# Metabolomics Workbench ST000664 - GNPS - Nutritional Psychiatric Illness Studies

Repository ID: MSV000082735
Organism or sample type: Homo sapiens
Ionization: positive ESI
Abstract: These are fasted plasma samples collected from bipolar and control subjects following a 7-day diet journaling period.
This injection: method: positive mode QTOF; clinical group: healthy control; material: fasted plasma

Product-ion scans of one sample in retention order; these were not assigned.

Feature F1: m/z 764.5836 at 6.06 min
184.0739|179; 337.2741|21; 623.5012|270; 706.5369|999

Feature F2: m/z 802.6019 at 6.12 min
184.0725|151; 597.4863|17; 619.4627|199; 743.4547|207; 744.5495|999

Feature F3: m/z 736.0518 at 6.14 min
86.0972|14; 124.9924|6; 125.0066|12; 162.9447|10; 184.0732|274; 185.0772|91; 186.0793|87; 187.0861|15; 280.2642|14; 346.0025|25; 502.5037|61; 520.5015|50; 521.5172|19; 528.5182|41; 546.5094|6; 546.5230|26; 547.5189|32; 552.5203|19; 680.5038|7; 682.4384|43; 683.4413|43; 706.5248|137; 732.5480|15; 732.5709|15; 733.6754|15; 736.0556|999

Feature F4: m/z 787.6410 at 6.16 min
184.0733|384; 185.0769|24; 186.0784|18; 550.3193|15; 604.4625|12; 623.4985|13; 668.5026|12; 727.2621|11; 727.5681|61; 728.4750|13; 729.5874|999; 745.5449|14

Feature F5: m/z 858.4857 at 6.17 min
119.0879|101; 133.0617|17; 184.0725|434; 185.0771|49; 186.0775|33; 413.2170|107; 415.2097|54; 427.2542|425; 537.2833|56; 539.2712|32; 573.3099|559; 633.4303|23; 645.4910|23; 671.3581|23; 672.4592|28; 673.4620|33; 707.3322|25; 707.3766|663; 713.4983|93; 732.5415|19; 732.5709|41; 800.5842|20; 826.5461|46; 833.5287|21; 841.3993|16; 841.4581|287; 855.7752|21; 858.4838|999

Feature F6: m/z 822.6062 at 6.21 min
184.0727|266; 764.5546|941; 820.6067|18; 822.5956|999

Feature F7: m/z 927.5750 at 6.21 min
184.0735|105; 185.0776|15; 732.5486|179; 733.5524|999; 806.5648|99; 806.6017|13; 829.5495|17; 927.5799|271

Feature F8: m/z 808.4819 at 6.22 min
86.0983|21; 125.0006|51; 184.0737|999; 185.0771|398; 186.0784|160; 805.9733|102

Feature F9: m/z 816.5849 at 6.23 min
184.0737|440; 185.0767|50; 186.0783|11; 631.5533|21; 633.4849|21; 757.4791|21; 758.5644|398; 804.5370|16; 806.5634|578; 807.5682|999; 808.5732|978; 809.5780|440; 816.5782|731

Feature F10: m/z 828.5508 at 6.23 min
146.9824|7; 184.0733|15; 623.4989|18; 645.4817|176; 769.4723|203; 770.5634|74; 806.5598|7; 807.5643|6; 825.8873|7; 828.5455|999

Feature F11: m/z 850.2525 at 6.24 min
184.0742|28; 207.0318|11; 221.0850|16; 223.0625|34; 266.9980|31; 281.0518|89; 297.0822|37; 341.0199|117; 355.0702|418; 371.1017|309; 389.1097|15; 429.0891|159; 445.1204|201; 463.1312|17; 503.1074|55; 519.1339|27; 577.1121|18; 577.1319|29; 593.1559|10; 623.4986|10; 645.4816|34; 769.4653|20; 792.5787|43; 806.5562|28; 815.2095|116; 828.5428|20; 847.5161|10; 850.2473|999

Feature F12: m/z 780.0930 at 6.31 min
124.9999|12; 184.0732|522; 185.0764|70; 186.0786|13; 575.5003|24; 597.4833|77; 721.4718|101; 758.5656|702; 759.5685|999; 760.5720|535; 761.5745|28

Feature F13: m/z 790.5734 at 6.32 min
184.0731|296; 478.3233|13; 526.3282|9; 649.5150|18; 732.5512|63; 758.5669|124; 782.5637|643; 790.5677|999

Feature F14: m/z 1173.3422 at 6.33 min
184.0720|89; 745.4656|26; 758.5662|364; 759.5676|83; 759.5938|18; 760.5706|17; 771.4753|12; 780.5475|171; 781.5546|98; 782.5612|999; 783.5672|170; 784.5645|19; 794.5635|17; 796.5662|12; 804.5220|22; 804.5493|99; 804.6041|18; 805.5526|143; 806.5676|335; 807.5509|18; 807.5703|19; 808.5702|32; 808.6071|10; 828.5662|21; 829.5457|13; 830.5624|38; 1173.3362|153

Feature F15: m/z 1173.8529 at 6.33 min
184.0723|168; 758.5701|575; 759.5678|208; 760.5825|17; 772.5588|16; 780.5186|24; 780.5443|159; 781.5481|97; 781.5981|24; 782.5645|999; 783.5682|559; 784.5480|17; 784.5927|17; 785.5891|30; 796.5837|19; 804.5295|18; 804.5844|24; 805.5117|28; 805.5504|81; 806.5587|380; 807.5681|235; 808.5790|113; 808.6221|22; 829.5823|16; 830.5477|46; 830.5747|44; 831.5620|45; 1173.8483|223

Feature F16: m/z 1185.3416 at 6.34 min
184.0726|158; 745.4822|123; 758.5550|487; 758.5897|148; 759.5648|62; 759.5811|99; 770.5516|50; 771.5413|83; 780.5490|552; 781.5522|180; 782.5687|999; 783.5680|247; 784.5756|101; 796.5917|76; 804.5458|427; 804.5984|149; 805.5094|51; 805.5387|79; 805.5535|238; 806.5284|72; 806.5636|634; 807.5758|77; 808.5706|153; 828.5328|134; 829.5313|65; 829.5699|104; 830.5682|285; 1185.3542|98

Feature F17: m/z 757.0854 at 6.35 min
124.9943|12; 184.0741|999; 185.0773|62; 502.3374|24; 733.5673|58; 754.5488|44; 755.5410|29

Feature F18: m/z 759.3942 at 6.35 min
86.0982|44; 125.0004|100; 166.0627|17; 184.0730|999; 184.8504|39; 184.8658|15; 184.9629|62; 185.0756|336; 185.8144|11; 478.3291|11; 479.3295|12; 496.3375|34; 497.3410|49; 502.3258|13; 503.3294|21; 576.5024|30; 757.1318|185

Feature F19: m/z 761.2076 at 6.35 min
86.0976|19; 124.9998|41; 184.0735|999; 185.0764|388; 186.0778|235; 187.0807|24; 758.1231|13; 759.1219|26; 759.5679|30

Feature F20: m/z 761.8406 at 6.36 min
124.9996|35; 184.0735|999; 185.0764|506; 186.0777|377; 187.0808|59; 759.1352|52

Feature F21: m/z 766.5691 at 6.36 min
184.0736|276; 580.5375|15; 581.5397|19; 624.5052|16; 625.5074|123; 758.5667|999; 766.5693|623

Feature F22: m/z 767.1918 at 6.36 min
184.0732|200; 756.1285|11; 758.5639|999; 759.5686|223

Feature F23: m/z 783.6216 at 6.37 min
86.0980|29; 125.0003|71; 184.0732|999; 185.0760|408; 496.3389|23; 497.3403|27; 527.3311|14; 781.0541|139

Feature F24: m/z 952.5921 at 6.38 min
184.0734|101; 758.5669|999; 952.5950|212

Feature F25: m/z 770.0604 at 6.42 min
146.9813|22; 184.0727|481; 185.0753|28; 327.2920|14; 328.2934|13; 502.3273|27; 503.3306|11; 575.5012|37; 576.5024|24; 579.5314|155; 580.5330|999; 581.5345|423; 597.4815|135; 598.4857|79; 721.4728|166; 722.4758|106; 740.5275|10; 752.5494|45; 753.5500|44; 758.5638|937; 759.5662|813; 760.5697|76; 761.5662|24; 762.5743|25; 764.5154|11; 770.0552|136

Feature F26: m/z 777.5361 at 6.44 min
184.0728|38; 419.2566|6; 443.2488|5; 478.3289|90; 479.3364|8; 502.2543|10; 502.3260|129; 575.5042|50; 576.5054|11; 605.5460|11; 637.4225|15; 649.4203|38; 649.9128|6; 664.2685|18; 719.5999|8; 737.4452|25; 758.5668|66; 759.5585|23; 760.5796|11; 761.5872|6; 772.5258|7; 775.0389|8; 777.5383|999

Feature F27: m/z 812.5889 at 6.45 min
184.0731|108; 185.0768|43; 186.0776|38; 187.0820|8; 341.3045|12; 627.5334|128; 753.4924|5; 754.5725|10; 782.5745|6; 808.5732|7; 812.5937|999

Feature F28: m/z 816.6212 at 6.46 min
184.0735|142; 758.5649|999; 816.6162|152

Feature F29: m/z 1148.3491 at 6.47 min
184.0731|85; 575.4970|20; 597.4748|12; 597.5012|10; 720.5602|13; 721.4724|56; 746.5685|208; 758.5623|999; 759.5620|80; 780.5475|656; 781.5521|39; 782.5679|11; 784.5705|31; 1131.3855|11; 1148.3325|218

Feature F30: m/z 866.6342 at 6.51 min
184.0731|108; 808.5805|999; 866.6331|162

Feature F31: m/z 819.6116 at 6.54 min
125.0013|5; 184.0735|178; 185.0788|29; 186.0770|7; 636.5051|8; 647.4948|10; 648.5129|5; 760.4967|18; 760.5714|21; 761.5759|155; 771.4756|8; 771.5095|9; 784.5680|7; 784.6021|6; 785.5864|22; 786.5919|10; 786.6205|8; 787.5880|6; 806.5800|6; 807.5735|8; 808.5722|38; 808.6003|22; 810.5970|9; 812.6157|10; 819.6069|999

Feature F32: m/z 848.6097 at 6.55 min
184.0736|207; 186.0827|7; 789.4695|11; 790.5704|581; 807.5644|7; 823.5472|10; 834.6028|34; 848.6093|999

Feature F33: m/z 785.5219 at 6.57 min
86.0980|41; 125.0005|97; 166.0622|17; 184.0731|999; 184.8495|22; 184.9627|63; 185.0757|375; 496.3364|30; 497.3416|38; 529.3441|16; 602.5181|28; 783.0634|207

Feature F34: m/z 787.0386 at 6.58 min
86.0976|20; 125.0000|38; 184.0732|999; 185.0761|310; 186.0775|132; 772.5804|106; 784.0572|30; 784.5777|120

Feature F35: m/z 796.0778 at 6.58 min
125.0001|20; 146.9819|14; 184.0730|999; 185.0746|27; 510.3536|14; 528.3455|14; 601.5155|21; 602.5117|16; 623.5003|93; 624.5022|61; 747.4868|105; 748.4919|74; 758.5708|14; 766.5693|116; 782.5742|10; 784.5801|633; 785.5820|555; 786.5898|32; 787.5864|18; 788.6004|12; 790.5663|34; 794.0117|31; 796.0680|106

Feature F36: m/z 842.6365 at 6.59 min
184.0730|118; 784.5785|999; 842.6318|132

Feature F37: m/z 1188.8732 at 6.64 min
184.0733|104; 758.5721|41; 759.5701|30; 760.5776|14; 766.5672|68; 767.5703|44; 768.5731|14; 772.5868|45; 773.5840|46; 774.5715|23; 774.6008|16; 782.5549|14; 784.5800|999; 785.5800|639; 786.5868|81; 787.6038|16; 792.5829|42; 793.5856|25; 796.5811|26; 798.5768|16; 806.5547|47; 806.5923|16; 807.5667|76; 808.5794|471; 809.5827|239; 810.5901|100; 811.6039|29; 835.6110|16

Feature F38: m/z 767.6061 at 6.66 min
86.0976|16; 124.9999|30; 184.0736|999; 185.0764|237; 480.3423|16; 481.3467|18; 526.3280|26; 527.3312|45; 625.5146|28; 626.5209|436; 734.5679|22; 765.1073|66

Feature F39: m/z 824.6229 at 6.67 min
184.0733|167; 766.5726|999; 824.6152|362

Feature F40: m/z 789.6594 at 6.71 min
146.9814|11; 184.0730|452; 185.0759|23; 186.0771|21; 604.5336|14; 606.4951|30; 648.4976|13; 729.4816|17; 730.4821|187; 731.6024|999; 734.5698|12; 735.4968|14; 747.4957|12; 760.5806|11; 768.5829|35; 769.5918|21; 771.6299|26; 772.5800|80; 773.5967|17; 784.5781|93

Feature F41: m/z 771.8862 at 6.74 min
124.9992|28; 184.0727|999; 185.0759|174; 186.0779|137; 187.0806|18; 478.3346|19; 504.3363|18; 577.5174|36; 599.4962|62; 600.5013|19; 723.4890|91; 724.4941|33; 758.5712|26; 760.5800|701; 761.5801|164; 763.5777|16; 766.5602|25; 768.5781|32; 769.1191|18

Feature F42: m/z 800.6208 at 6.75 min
184.0726|460; 185.0762|75; 186.0765|24; 546.3513|14; 741.4708|21; 742.5714|999; 760.5786|50; 761.5916|26; 768.5821|13; 772.5768|37; 773.5662|12; 773.5923|18; 782.5720|15; 784.5607|11

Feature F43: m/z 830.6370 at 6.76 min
184.0733|148; 647.5015|39; 760.5867|15; 771.4852|44; 772.5797|999; 830.6306|259

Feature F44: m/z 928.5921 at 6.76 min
184.0732|107; 357.0663|15; 447.1231|10; 734.5641|999; 734.6981|12; 735.3141|12; 760.5772|79; 893.2185|10; 928.5980|253

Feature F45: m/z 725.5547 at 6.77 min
119.0849|20; 121.1016|15; 131.0860|14; 133.1016|17; 171.1158|16; 203.1798|47; 204.1826|30; 266.2835|45; 267.2861|39; 269.2244|39; 270.2287|28; 279.2669|41; 280.2697|38; 361.2730|808; 362.2769|999; 364.2602|559; 365.2635|439; 438.2953|21; 439.2969|22; 484.2811|61; 485.2831|92; 583.5062|38; 584.5086|570; 707.5156|74; 723.2051|26

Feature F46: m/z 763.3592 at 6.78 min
124.9996|31; 184.0733|999; 185.0762|412; 186.0772|286; 187.0802|38; 761.1363|35

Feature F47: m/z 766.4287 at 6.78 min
184.0729|999; 526.3237|40; 625.5157|528; 707.4937|46

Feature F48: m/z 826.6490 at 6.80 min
184.0727|143; 766.5775|10; 768.5853|999; 826.6399|200

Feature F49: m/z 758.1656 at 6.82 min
124.9997|23; 184.0735|999; 185.0762|42; 756.1410|25

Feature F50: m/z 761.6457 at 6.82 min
86.0980|43; 125.0002|97; 166.0621|16; 184.0730|999; 184.8495|26; 184.9628|65; 185.0757|401; 479.3309|13; 496.3371|34; 497.3408|48; 504.3410|13; 505.3438|20; 578.5197|31; 759.1398|213

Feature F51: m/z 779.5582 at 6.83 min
184.0722|67; 185.0747|14; 445.2745|7; 478.3293|82; 491.3028|9; 504.3444|106; 505.3397|11; 510.3018|8; 577.5154|39; 578.5017|7; 578.5222|11; 596.5368|37; 638.4368|9; 638.5246|12; 651.4312|29; 651.9398|6; 666.2766|15; 720.5228|54; 739.4580|18; 744.6404|11; 759.1456|7; 760.5869|89; 761.5835|92; 762.5827|13; 763.5912|6; 765.4744|11; 777.0411|7; 779.5573|999
